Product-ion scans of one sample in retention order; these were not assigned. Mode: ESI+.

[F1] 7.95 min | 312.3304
strong (>30%): 312.3269
medium (5-30%): 88.0786 148.1387 149.0615 157.0916 270.2774 271.2851 310.3145
weak (<5%): 116.9703 161.1257 197.0135 226.9504 288.0894 308.9048

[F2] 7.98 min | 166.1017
strong (>30%): 124.0880 166.0992
medium (5-30%): 149.0910
weak (<5%): 107.0622 124.0614 125.0846 148.0858

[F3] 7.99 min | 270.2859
strong (>30%): 124.0919 147.0905 149.0686 212.1195 214.9736 229.1220 230.1401
medium (5-30%): 130.0617 155.0251 167.9247 172.1641 245.0719 251.1116 253.0048

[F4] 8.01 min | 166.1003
strong (>30%): 124.0875 166.0992
medium (5-30%): 82.9344 125.0820

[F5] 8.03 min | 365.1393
strong (>30%): 365.1395
weak (<5%): 99.0802 102.0628 151.0121 151.0638 152.0036 153.0454 181.0857 184.0034 195.0965 279.1148 307.1133 347.3095 363.2114

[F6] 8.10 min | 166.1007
strong (>30%): 124.0875 166.0991
medium (5-30%): 107.0623 125.0736 148.0866 148.1023 149.0831
weak (<5%): 81.0404 84.0444

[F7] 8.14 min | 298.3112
strong (>30%): 298.3137
medium (5-30%): 184.8913
weak (<5%): 85.1036 90.9787 92.9786 125.0202 133.0875 147.0583 201.1484 216.1265 217.1549 279.2418 282.2754 296.1556

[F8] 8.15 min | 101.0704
strong (>30%): 101.0718
medium (5-30%): 100.0755 100.1101
weak (<5%): 101.0428

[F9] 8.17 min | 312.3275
strong (>30%): 312.3291
medium (5-30%): 149.0587 184.8898 271.2821
weak (<5%): 82.9431 107.9510 116.0660 149.0407 163.1103 168.0425 181.1210 196.1087 243.9438 306.9086

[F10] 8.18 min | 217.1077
strong (>30%): 217.1046
medium (5-30%): 80.9494 123.0808 133.9325 148.9320 160.0869

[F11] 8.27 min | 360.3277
strong (>30%): 360.3263
medium (5-30%): 80.9484 90.9770 100.1149 102.0566 122.0151 156.9452 158.9655 163.0780 184.8943 194.8627 226.9515 257.1153 358.2804

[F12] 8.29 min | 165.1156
strong (>30%): 124.0875 165.1152
medium (5-30%): 82.0657 83.0623 107.0620 125.0902 132.9954 148.0917 149.0725
weak (<5%): 81.0450 125.0656 147.0671

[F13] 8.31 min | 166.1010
strong (>30%): 124.0886 166.0996
medium (5-30%): 84.0474 125.0912 148.0894
weak (<5%): 83.0619 125.0744

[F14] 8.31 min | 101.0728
strong (>30%): 101.0711
medium (5-30%): 83.0881
weak (<5%): 97.9941

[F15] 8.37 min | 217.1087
strong (>30%): 217.1072
medium (5-30%): 80.9498 118.0917 134.0737 136.0843 148.9331 151.9405 177.1099 189.0873 201.0783
weak (<5%): 173.9665

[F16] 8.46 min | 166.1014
strong (>30%): 124.0890 166.1012
medium (5-30%): 107.0606 125.0932 148.0836
weak (<5%): 83.0614 84.0791 109.0755 125.0738

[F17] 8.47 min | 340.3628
strong (>30%): 338.1116 340.3623
medium (5-30%): 88.0776 163.0766 338.3468
weak (<5%): 95.0866 109.1053 149.1059 162.9102 169.1871 279.1182 311.0698 337.1156 338.1734

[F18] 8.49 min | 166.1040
strong (>30%): 124.0878
medium (5-30%): 83.0580 107.0612 125.0844 148.0866
weak (<5%): 123.0981 149.0853

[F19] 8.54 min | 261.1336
strong (>30%): 90.9759 123.0901 138.1019 153.0555 165.0910 188.1179 190.0655 203.1161 219.0952 221.0670 241.2826 244.1016 254.1375 259.0840

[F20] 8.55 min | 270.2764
strong (>30%): 270.2783
medium (5-30%): 126.0243 135.1159 152.9646 187.0957 193.1559 224.0862 230.1410 253.1705

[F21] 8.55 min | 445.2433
strong (>30%): 443.3386
medium (5-30%): 137.1333 174.9984 206.0466 225.0677 235.1311 262.9861 303.0634 309.0802 325.1497 326.2946 383.1438 411.2766 443.2902

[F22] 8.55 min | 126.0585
strong (>30%): 82.0588 84.0443 115.9646 124.0849

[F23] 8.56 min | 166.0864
strong (>30%): 124.0863
medium (5-30%): 83.0640 84.0421 125.0702 125.0843 148.0828
weak (<5%): 151.0125

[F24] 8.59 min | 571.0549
strong (>30%): 81.0308 571.0501
medium (5-30%): 87.0434 117.0892 186.1214 225.2514 233.1358 244.1666 300.2924 337.1100 389.2423 485.0386 527.3563 569.2830

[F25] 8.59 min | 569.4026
strong (>30%): 87.9773 90.9789 157.0999 175.1296 184.8877 186.8949 195.9671 219.1416 286.8084 352.7981 389.9066 430.9063 437.2978 566.6369

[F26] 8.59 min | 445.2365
strong (>30%): 443.2882 443.3336 445.2366
medium (5-30%): 140.9051 165.1156 184.8860 195.9687 226.9704 276.9481 329.1348 337.1588 399.2455 442.2856 443.2239

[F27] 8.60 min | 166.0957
strong (>30%): 124.0863 166.0970
medium (5-30%): 83.0614 125.0845 148.0866

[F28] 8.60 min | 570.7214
strong (>30%): 570.7197
medium (5-30%): 81.0315 117.0907 186.1244 195.0231 195.9637 200.9505 231.0619 273.6948 302.8186 312.3400 474.3264 545.3582 567.3917

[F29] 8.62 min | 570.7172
strong (>30%): 570.7178
medium (5-30%): 81.0348 117.0913 140.0679 186.1261 215.1455 244.1651
weak (<5%): 158.9614 284.8157 302.2105 309.1283 431.8682 566.6147 567.3594

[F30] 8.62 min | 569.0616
strong (>30%): 81.0323 87.0422 117.0905 123.1184 157.1034 184.8871 196.9600 233.0283 282.2815 283.2664 300.3137 310.3092 362.9164 516.3588

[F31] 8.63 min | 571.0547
strong (>30%): 571.0535
medium (5-30%): 81.0319 117.0904 133.0826 175.1158 186.1277 215.1320 233.1730 244.1674 247.8266 306.2106 545.3615 568.3513
weak (<5%): 267.1750

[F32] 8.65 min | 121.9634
strong (>30%): 121.9657
medium (5-30%): 83.0614 105.0703

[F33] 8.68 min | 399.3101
strong (>30%): 399.3083
medium (5-30%): 138.0179 235.1061 352.8808 397.2982 397.3234
weak (<5%): 89.0612 123.0476 132.9881 163.0785 203.0267 284.8170 334.0145 374.7856

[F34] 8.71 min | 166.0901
strong (>30%): 124.0874
medium (5-30%): 125.0821
weak (<5%): 148.0809

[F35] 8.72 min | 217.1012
strong (>30%): 217.1037
medium (5-30%): 80.9478 90.9753 173.9665
weak (<5%): 82.9476 173.1043 190.1226 199.0976 215.2548

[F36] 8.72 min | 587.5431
strong (>30%): 587.5504
medium (5-30%): 117.0854 184.8897 264.1833 396.2259 532.7525
weak (<5%): 81.0306 233.0313 253.0992 285.7210 310.8861 311.2965 408.9970 584.5892

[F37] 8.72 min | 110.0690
strong (>30%): 97.0117 106.0152 110.0708
medium (5-30%): 94.0319 100.0141

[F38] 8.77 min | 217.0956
strong (>30%): 80.9474 118.0861
medium (5-30%): 90.9769 137.0811 152.9734 177.1128 192.1119 200.1191

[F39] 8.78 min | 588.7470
strong (>30%): 117.0907 121.0595 175.1317 186.1283 216.9271 226.9485 233.1792 235.9649 244.1651 247.8312 273.1878 344.8959 350.9821 352.7925

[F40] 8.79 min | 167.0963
strong (>30%): 124.0855
medium (5-30%): 84.0462 125.0838 126.0777 167.0990
weak (<5%): 83.0607 86.0602 123.8289 125.0366 151.0070

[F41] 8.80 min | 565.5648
strong (>30%): 282.2770 283.2847 310.3092
medium (5-30%): 175.1355 226.9492 233.1709 281.2909 299.3030 309.3267 311.3170 327.3349 362.9279 562.3372 563.3763

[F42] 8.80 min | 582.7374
strong (>30%): 117.0904 184.8915 215.1433 580.4966
medium (5-30%): 87.0452 195.9691 209.1559 263.9622 264.1836 273.1836 291.2202 313.1429 358.2899 429.2766

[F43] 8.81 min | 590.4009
strong (>30%): 587.5482 588.5514 590.4010
medium (5-30%): 186.1248 215.1478 264.2665 588.3960
weak (<5%): 117.0931 576.5668

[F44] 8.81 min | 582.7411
strong (>30%): 81.0327 87.0443 93.0684 117.0883 184.8883 206.1387 218.9237 233.1760 247.8283 306.2166 351.7199 399.9577 433.7649 569.0674

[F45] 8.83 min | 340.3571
strong (>30%): 338.1057
medium (5-30%): 101.0584 213.1181 281.1688 337.1045 338.0449 340.3574
weak (<5%): 162.9878 203.9333 209.8541 212.0352 286.0382 311.1369 338.3759

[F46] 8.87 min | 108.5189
strong (>30%): 98.0155 98.5099

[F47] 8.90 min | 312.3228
strong (>30%): 312.3260
medium (5-30%): 101.0710 118.0857 149.0582 158.9618 161.9870 169.0459 170.0351 177.0423 182.8771 184.8923 185.9398 244.2049 270.2732

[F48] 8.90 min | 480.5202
strong (>30%): 337.1073 480.5144
medium (5-30%): 98.9795 170.0397 186.8874 197.0417 218.9225 226.9514 229.2331 256.2784 336.9716 364.8707 388.3141 477.4284

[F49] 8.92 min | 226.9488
strong (>30%): 90.9766 158.9642
medium (5-30%): 90.9508 145.9513 159.0051 159.9649 160.9682 161.9638 163.9952 181.9819 184.9840 210.0975 211.1259

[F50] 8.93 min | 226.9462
strong (>30%): 90.9776 158.9631
medium (5-30%): 141.0012 143.9586 158.9384 161.9718 168.1049 168.1253 187.1375 199.0797 200.1241 213.2677
weak (<5%): 148.0875 184.0937

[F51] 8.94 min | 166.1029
strong (>30%): 124.0862
medium (5-30%): 107.0580 125.0672 125.0891 148.0880
weak (<5%): 149.0897

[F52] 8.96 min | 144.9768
strong (>30%): 121.9660
medium (5-30%): 123.9618 131.9612

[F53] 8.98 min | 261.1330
strong (>30%): 261.1300
medium (5-30%): 90.9739 110.0706 124.0861 126.0312 158.9689 162.0907 162.1345 171.0838 202.1017 259.1592
weak (<5%): 246.9127

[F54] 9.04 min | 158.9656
strong (>30%): 90.9770
medium (5-30%): 85.0348 100.0763 135.9555 158.9671

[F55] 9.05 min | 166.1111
strong (>30%): 124.0871
medium (5-30%): 125.0743 148.0863

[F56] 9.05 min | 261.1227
strong (>30%): 120.9758 124.0866 125.0328 126.0231 147.0805 157.0726 178.1355 192.1130 203.1503 219.1538 243.1145 254.9053

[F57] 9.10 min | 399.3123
strong (>30%): 80.9446 101.0671 190.9064 225.1818 249.8783 352.7872 397.2967
medium (5-30%): 90.9750 134.0425 184.8827 197.0783 208.8863 337.0987 374.1742

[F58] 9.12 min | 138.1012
strong (>30%): 138.1017
medium (5-30%): 97.0771 110.0625 121.0740 135.0451

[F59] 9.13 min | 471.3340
strong (>30%): 471.3308
medium (5-30%): 80.9521 185.8891 198.9137 226.9527 268.1250 302.9677 311.1495 337.1048 340.2827 356.1616 422.7560 469.1421 469.1990

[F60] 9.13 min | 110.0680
strong (>30%): 97.0110 97.0805 106.0143
medium (5-30%): 87.0040 92.0481

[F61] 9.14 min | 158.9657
strong (>30%): 90.9766
medium (5-30%): 90.9411 99.0592 135.9740

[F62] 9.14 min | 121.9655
strong (>30%): 121.9643
medium (5-30%): 92.9380 107.0581 114.9779

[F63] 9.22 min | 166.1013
strong (>30%): 124.0871 166.0973
medium (5-30%): 84.0449 125.0864 148.0884
weak (<5%): 149.0824

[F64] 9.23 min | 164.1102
strong (>30%): 124.0858
medium (5-30%): 81.0444 84.0385 105.0343 107.0591 122.0759
weak (<5%): 123.0894

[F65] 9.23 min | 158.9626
strong (>30%): 90.9765

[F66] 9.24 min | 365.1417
strong (>30%): 90.9744 158.9649 226.9521
medium (5-30%): 87.0402 139.9747 148.0079 160.9549 162.9974 169.0337 169.0831 239.1283 293.8308 305.1614 363.2004

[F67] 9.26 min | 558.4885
strong (>30%): 158.9640 538.5320 558.4806
medium (5-30%): 87.0446 90.0605 185.0628 190.0168 206.1396 222.1438 276.8842 423.2409 457.2765 556.5276 556.9272

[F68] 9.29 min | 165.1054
strong (>30%): 124.0862
medium (5-30%): 107.0619 125.0740 148.0860
weak (<5%): 147.0886

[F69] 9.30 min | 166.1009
strong (>30%): 124.0863
medium (5-30%): 125.0864
weak (<5%): 148.0923

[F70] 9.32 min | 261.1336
strong (>30%): 90.9763 261.1299
medium (5-30%): 91.9807 126.0273 185.0853 195.9723 199.1444 201.1396 202.0696 204.0572 244.1140 248.1404
weak (<5%): 125.0292 243.1814

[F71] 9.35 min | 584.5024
strong (>30%): 195.9701 582.3686 582.8723 584.4949
medium (5-30%): 184.8840 263.9609 295.8893 298.3604 348.7815 352.8035 399.9399 494.9024 501.2033 530.8020

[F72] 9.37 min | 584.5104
strong (>30%): 582.3695 582.8695 584.5038
medium (5-30%): 147.0090 158.9666 184.8869 213.9767 226.9458 233.8839 263.9571 285.8979 368.9585 494.9010 519.1166

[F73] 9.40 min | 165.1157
strong (>30%): 124.0871
medium (5-30%): 124.0596 125.0873 148.0884
weak (<5%): 83.0617 84.0457 123.0971 146.0985 147.0932

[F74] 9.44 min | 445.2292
strong (>30%): 443.3321
medium (5-30%): 90.9771 106.9522 193.0863 206.8930 233.0887 263.9553 273.9981 390.1855 399.2343 442.3727 442.4142 443.2342 443.4182

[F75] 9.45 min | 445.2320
strong (>30%): 443.3311 445.2367
medium (5-30%): 108.9809 116.1072 158.9631 168.0335 208.8662 386.2577 389.1732 399.2332 399.9334 412.2839 443.2324
weak (<5%): 179.1105

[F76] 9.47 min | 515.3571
strong (>30%): 515.3510
medium (5-30%): 152.0216 158.9674 170.0067 195.9682 226.9506 242.2833 263.9540 301.0271 348.0230 385.1189 513.2258 513.2682 513.3068

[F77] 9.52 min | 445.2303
strong (>30%): 443.3325 445.2367
medium (5-30%): 101.0717 112.8548 191.1024 197.0788 259.0283 315.0946 331.9541 389.0176 399.2377 443.1426 443.2138 443.2604

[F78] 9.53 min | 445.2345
strong (>30%): 443.3342 445.2376
medium (5-30%): 123.0410 179.0683 196.9742 213.9789 263.9536 277.0463 331.9396 341.1923 358.9453 443.2216 443.2490 443.2870

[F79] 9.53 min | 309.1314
strong (>30%): 309.1290
medium (5-30%): 85.1039 140.9778 148.9835 170.0309 172.9873 174.0017 241.1655 265.2496 267.1762 270.2789 288.9677 307.1469 307.1883

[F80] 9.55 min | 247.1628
strong (>30%): 124.0870
medium (5-30%): 148.0860 206.1463 247.1653
weak (<5%): 80.9469 87.9789 165.1197 218.0866 220.1144

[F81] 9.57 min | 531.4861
strong (>30%): 226.9509 531.4858
medium (5-30%): 90.9766 158.9613 216.9117 365.1357 368.9425 465.2047
weak (<5%): 123.0785 269.1740 339.1778 414.9524 528.2628 529.5488

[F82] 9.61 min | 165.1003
strong (>30%): 124.0867
medium (5-30%): 83.0614 107.0614 125.0684 125.0923 147.0921 148.0875

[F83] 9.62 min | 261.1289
strong (>30%): 261.1305
medium (5-30%): 90.9560 90.9756 91.9739 126.0295 158.9412 204.1566 205.1086 218.1495 259.1796
weak (<5%): 124.0680 148.0084 215.0143

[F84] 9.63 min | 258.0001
strong (>30%): 90.9775
medium (5-30%): 83.0585 104.0077 136.0907 150.1099 153.8362 183.0575 191.0114 192.0040 199.0967 200.9737 201.1005 241.1654 256.2603

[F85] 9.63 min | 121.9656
strong (>30%): 121.9646
medium (5-30%): 82.0665

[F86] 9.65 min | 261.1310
strong (>30%): 261.1318
medium (5-30%): 150.0708 152.9834 158.9647 175.1047 222.1529
weak (<5%): 105.0327 126.0288 138.0993 148.0142 193.0302 203.0634 215.0513 235.1161

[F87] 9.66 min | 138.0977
strong (>30%): 91.0464 93.0390 97.0632 97.0784 110.0945 120.0503

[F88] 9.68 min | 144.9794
strong (>30%): 121.9655 144.9817
medium (5-30%): 123.9666 131.9612

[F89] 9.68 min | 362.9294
strong (>30%): 90.9779 158.9627 226.9510
medium (5-30%): 80.9475 91.9780 108.9110 118.1149 151.0094 235.1074 312.8578 349.1624 361.0039 361.0692 361.1375

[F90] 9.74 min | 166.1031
strong (>30%): 124.0866
medium (5-30%): 83.0578 125.0851 148.0845

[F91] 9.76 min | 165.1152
strong (>30%): 124.0872 165.1121
medium (5-30%): 84.0451 125.0666 125.0868 148.0874
weak (<5%): 105.9100 137.1071

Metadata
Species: Homo sapiens
Mass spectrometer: impact
Time: day 12
Clinical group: healthy
Material: feces
Extract: ethanol-water (9:1)
Method: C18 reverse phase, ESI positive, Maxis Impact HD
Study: Malawi Legume Study
